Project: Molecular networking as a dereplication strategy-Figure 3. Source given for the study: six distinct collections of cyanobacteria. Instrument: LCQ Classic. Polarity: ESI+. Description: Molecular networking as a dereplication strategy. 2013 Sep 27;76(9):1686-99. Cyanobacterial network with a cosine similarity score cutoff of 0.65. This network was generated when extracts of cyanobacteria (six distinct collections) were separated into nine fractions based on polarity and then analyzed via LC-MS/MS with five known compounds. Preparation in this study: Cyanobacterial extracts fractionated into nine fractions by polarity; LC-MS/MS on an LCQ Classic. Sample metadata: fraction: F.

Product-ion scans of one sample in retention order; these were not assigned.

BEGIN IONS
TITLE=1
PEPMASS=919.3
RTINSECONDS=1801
279.0 4
325.2 3
346.8 2
405.6 2
425.0 3
465.6 2
471.1 9
517.1 52
518.2 3
543.2 4
603.1 33
604.1 6
663.2 31
664.0 3
799.3 2
859.4 100
860.3 17
919.3 47
END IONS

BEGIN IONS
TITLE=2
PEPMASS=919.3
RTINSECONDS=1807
279.0 3
387.5 1
405.2 1
425.0 3
471.2 4
489.2 1
517.2 50
518.2 5
543.1 4
603.1 44
604.1 3
663.2 27
664.1 2
799.4 3
859.3 100
860.4 10
917.2 2
919.3 53
END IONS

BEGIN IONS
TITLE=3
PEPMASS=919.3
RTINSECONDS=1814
265.0 2
279.0 1
385.0 1
425.0 2
470.6 1
471.2 8
517.2 29
518.3 3
543.1 3
603.1 38
604.2 5
663.2 31
664.2 3
858.7 3
859.4 100
860.4 15
919.3 46
END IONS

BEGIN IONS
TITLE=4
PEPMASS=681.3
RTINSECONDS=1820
313.7 4
405.2 3
449.2 6
467.1 5
489.4 5
509.2 26
511.1 4
527.2 95
549.2 3
575.3 4
589.2 24
603.2 43
621.2 28
639.5 4
642.6 8
643.3 6
663.2 100
681.3 16
END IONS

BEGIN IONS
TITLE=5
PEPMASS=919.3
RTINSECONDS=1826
279.0 2
319.4 1
320.7 1
346.9 1
387.4 2
471.1 10
517.1 20
543.3 2
603.2 37
604.1 3
621.2 2
663.1 57
664.3 2
799.1 1
858.6 3
859.3 100
860.2 7
919.3 48
END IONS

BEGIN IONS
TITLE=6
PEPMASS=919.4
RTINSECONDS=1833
365.0 1
387.5 2
406.8 2
471.2 24
472.2 3
517.2 15
543.1 4
603.2 52
604.2 9
663.2 92
664.2 8
799.3 1
800.1 1
841.3 2
859.3 100
860.4 25
873.3 2
919.3 88
END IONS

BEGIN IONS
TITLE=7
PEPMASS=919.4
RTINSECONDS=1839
320.9 2
346.9 2
388.6 1
406.9 1
471.2 31
472.1 4
517.2 9
543.1 4
603.2 46
604.2 7
663.2 89
664.2 11
769.4 2
799.4 2
859.3 54
860.3 13
886.9 1
919.3 100
END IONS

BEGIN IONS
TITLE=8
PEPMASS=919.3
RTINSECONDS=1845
279.1 1
406.8 1
447.2 1
471.1 38
472.2 2
517.2 2
543.0 4
602.4 2
603.1 40
604.3 6
663.2 77
664.1 9
781.1 1
799.4 2
858.7 4
859.4 48
860.3 10
919.3 100
END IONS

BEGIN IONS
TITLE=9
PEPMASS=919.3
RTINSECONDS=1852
278.9 1
321.0 2
346.9 2
347.9 1
411.1 1
471.1 26
472.1 2
543.1 4
585.3 1
603.1 32
604.2 6
621.2 2
663.1 86
664.2 10
858.5 2
859.3 50
860.5 7
919.3 100
END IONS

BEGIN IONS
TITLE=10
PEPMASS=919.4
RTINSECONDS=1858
318.7 1
321.0 2
364.9 1
387.2 2
410.9 1
471.1 39
472.0 4
517.2 1
543.2 3
603.2 33
604.2 8
663.2 65
664.2 10
799.4 1
800.0 1
859.3 34
860.4 13
919.2 100
END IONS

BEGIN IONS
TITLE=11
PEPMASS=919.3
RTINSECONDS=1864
265.2 1
321.1 1
346.9 1
399.5 1
411.1 1
471.1 28
472.1 2
543.2 2
603.2 33
604.1 4
663.2 63
664.2 7
697.3 1
799.2 1
859.3 32
860.3 11
917.4 1
919.2 100
END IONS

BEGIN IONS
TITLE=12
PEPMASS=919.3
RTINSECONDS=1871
321.0 2
327.6 1
347.0 1
385.8 2
406.9 2
411.1 1
471.1 32
521.3 1
543.1 4
603.2 37
604.2 10
621.2 1
663.2 86
664.2 11
859.3 55
860.4 10
917.4 3
919.3 100
END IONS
